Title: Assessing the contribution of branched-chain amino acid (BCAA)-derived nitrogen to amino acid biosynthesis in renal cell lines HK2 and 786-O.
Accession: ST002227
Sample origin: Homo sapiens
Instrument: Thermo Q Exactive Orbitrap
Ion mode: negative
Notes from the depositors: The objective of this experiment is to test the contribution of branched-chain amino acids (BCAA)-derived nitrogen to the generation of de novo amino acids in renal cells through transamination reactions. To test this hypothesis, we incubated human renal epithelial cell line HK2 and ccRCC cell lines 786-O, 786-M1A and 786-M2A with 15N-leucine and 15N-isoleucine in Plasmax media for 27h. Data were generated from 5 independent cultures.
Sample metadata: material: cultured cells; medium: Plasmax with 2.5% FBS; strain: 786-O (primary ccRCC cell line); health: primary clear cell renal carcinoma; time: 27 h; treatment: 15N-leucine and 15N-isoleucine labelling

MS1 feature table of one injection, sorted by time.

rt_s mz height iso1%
83 732.481 9.7e4 -
83 475.199 9.6e4 -
83 457.246 9.0e4 -
83 118.323 8.0e4 -
83 507.367 7.9e4 -
83 381.230 4.8e4 -
84 325.183 7.6e5 18
84 353.199 1.5e5 -
84 469.308 9.8e4 -
84 509.288 8.6e4 -
84 660.312 8.6e4 -
84 437.244 8.2e4 -
84 718.416 8.1e4 -
84 703.405 8.1e4 -
84 644.317 7.7e4 -
84 330.170 7.4e4 -
84 397.224 7.4e4 -
84 462.204 6.7e4 -
84 427.260 6.2e4 -
84 327.232 6.1e4 -
84 390.267 4.9e4 -
84 317.139 4.7e4 -
85 281.248 6.2e5 19
85 297.152 5.5e5 20
85 671.415 3.6e5 50
85 740.523 2.5e5 45
85 269.248 1.8e5 -
85 341.187 1.7e5 -
85 166.040 1.4e5 -
85 297.242 1.3e5 -
85 701.533 1.0e5 -
85 315.074 9.6e4 -
85 628.323 8.2e4 -
85 549.306 7.9e4 -
85 449.134 7.3e4 -
85 730.537 7.1e4 -
85 285.206 7.0e4 -
85 373.164 6.6e4 -
85 354.246 6.5e4 -
85 698.511 6.4e4 -
85 490.254 6.0e4 -
85 298.046 6.0e4 -
85 478.199 6.0e4 -
85 329.233 5.8e4 -
85 279.232 5.6e4 -
85 356.262 5.5e4 -
85 647.342 5.3e4 -
85 530.249 5.1e4 -
86 313.078 8.5e5 -
86 277.143 7.1e5 18
86 269.130 7.0e5 18
86 716.522 4.8e5 43
86 223.027 4.0e5 -
86 714.506 3.6e5 44
86 720.496 2.9e5 49
86 687.410 2.8e5 41
86 127.897 2.2e5 -
86 241.216 1.9e5 -
86 257.175 1.7e5 -
86 726.543 1.7e5 45
86 314.077 1.7e5 -
86 738.505 1.7e5 47
86 141.923 1.6e5 -
86 447.063 1.4e5 -
86 271.227 1.3e5 -
86 328.230 1.2e5 -
86 305.188 1.2e5 -
86 284.222 1.2e5 -
86 299.258 1.1e5 -
86 685.394 1.1e5 49
86 149.009 1.0e5 -
86 325.156 9.8e4 -
86 420.144 9.2e4 -
86 669.399 8.2e4 -
86 301.201 8.1e4 -
86 312.075 7.5e4 -
86 253.216 7.1e4 -
86 728.556 6.7e4 -
86 224.027 6.6e4 -
86 337.053 6.5e4 -
86 635.478 6.3e4 -
86 727.442 6.0e4 -
86 521.310 5.9e4 -
86 291.199 5.8e4 -
86 546.244 5.5e4 -
86 333.089 5.3e4 -
86 248.079 4.8e4 -
88 227.201 5.9e5 16
88 404.149 5.9e5 32
88 209.085 5.5e5 -
88 132.867 4.1e5 -
88 599.357 3.8e5 38
88 291.078 2.7e5 -
88 653.404 2.7e5 44
88 699.494 2.5e5 42
88 307.154 2.4e5 -
88 134.864 2.3e5 -
88 295.154 2.0e5 -
88 349.144 2.0e5 -
88 279.159 1.7e5 -
88 287.105 1.6e5 -
88 457.207 1.2e5 -
88 311.149 1.1e5 -
88 257.139 9.6e4 -
88 728.522 9.3e4 -
88 345.227 8.1e4 -
88 379.154 7.8e4 -
88 263.141 7.5e4 -
88 364.151 7.4e4 -
88 697.479 7.4e4 -
88 389.254 7.0e4 -
88 221.800 6.8e4 -
88 267.123 6.2e4 -
88 536.503 5.3e4 -
88 267.159 5.1e4 -
89 199.170 5.0e5 14
89 277.180 3.9e5 20
89 673.479 2.7e5 49
89 700.527 2.5e5 -
89 365.138 2.3e5 29
89 373.044 1.9e5 -
89 671.463 1.8e5 52
89 645.448 1.7e5 43
89 236.105 1.5e5 -
89 285.134 1.5e5 -
89 116.934 1.4e5 -
89 688.490 1.3e5 34
89 357.148 1.2e5 -
89 577.355 1.1e5 -
89 136.863 1.1e5 -
89 402.133 1.1e5 -
89 195.138 1.1e5 -
89 244.137 1.1e5 -
89 524.297 9.3e4 -
89 495.259 8.7e4 -
89 223.797 8.5e4 -
89 381.191 8.5e4 -
89 291.099 8.1e4 -
89 313.128 7.4e4 -
89 271.118 6.8e4 -
89 410.156 6.6e4 -
89 271.154 5.6e4 -
89 353.316 5.6e4 -
89 283.118 5.4e4 -
89 535.519 5.1e4 -
89 213.149 4.8e4 -
90 125.900 4.9e5 -
90 423.238 3.4e5 31
90 325.165 3.0e5 18
90 114.936 2.9e5 -
90 421.240 2.0e5 -
90 240.058 1.9e5 -
90 223.133 1.9e5 -
90 556.304 1.9e5 -
90 378.166 1.9e5 -
90 291.042 1.5e5 -
90 273.133 1.4e5 -
90 241.056 1.4e5 -
90 341.160 1.4e5 -
90 261.133 1.0e5 -
90 255.123 9.6e4 -
90 323.149 8.9e4 -
90 223.109 8.9e4 -
90 372.159 8.6e4 -
90 371.065 8.1e4 -
90 327.180 7.9e4 -
90 281.139 7.8e4 -
90 235.121 7.4e4 -
90 245.139 7.0e4 -
90 394.161 6.2e4 -
90 298.071 5.9e4 -
90 183.138 5.2e4 -
90 315.253 4.7e4 -
92 552.272 7.2e5 34
92 343.169 6.0e5 26
92 171.138 5.5e5 -
92 554.288 4.3e5 33
92 506.287 3.6e5 31
92 209.154 2.6e5 -
92 211.133 2.2e5 -
92 526.256 1.5e5 -
92 209.094 1.5e5 -
92 417.225 1.4e5 -
92 530.289 1.3e5 -
92 207.138 1.3e5 -
92 98.813 1.0e5 -
92 415.232 1.0e5 -
92 599.320 9.5e4 -
92 616.470 8.9e4 -
92 558.318 8.6e4 -
92 441.213 7.9e4 -
92 295.133 6.3e4 -
92 374.139 6.3e4 -
92 324.290 6.3e4 -
92 281.175 5.2e4 -
92 301.128 5.2e4 -
93 427.232 7.9e5 26
93 443.227 5.9e5 24
93 425.217 4.9e5 20
93 221.154 3.6e5 -
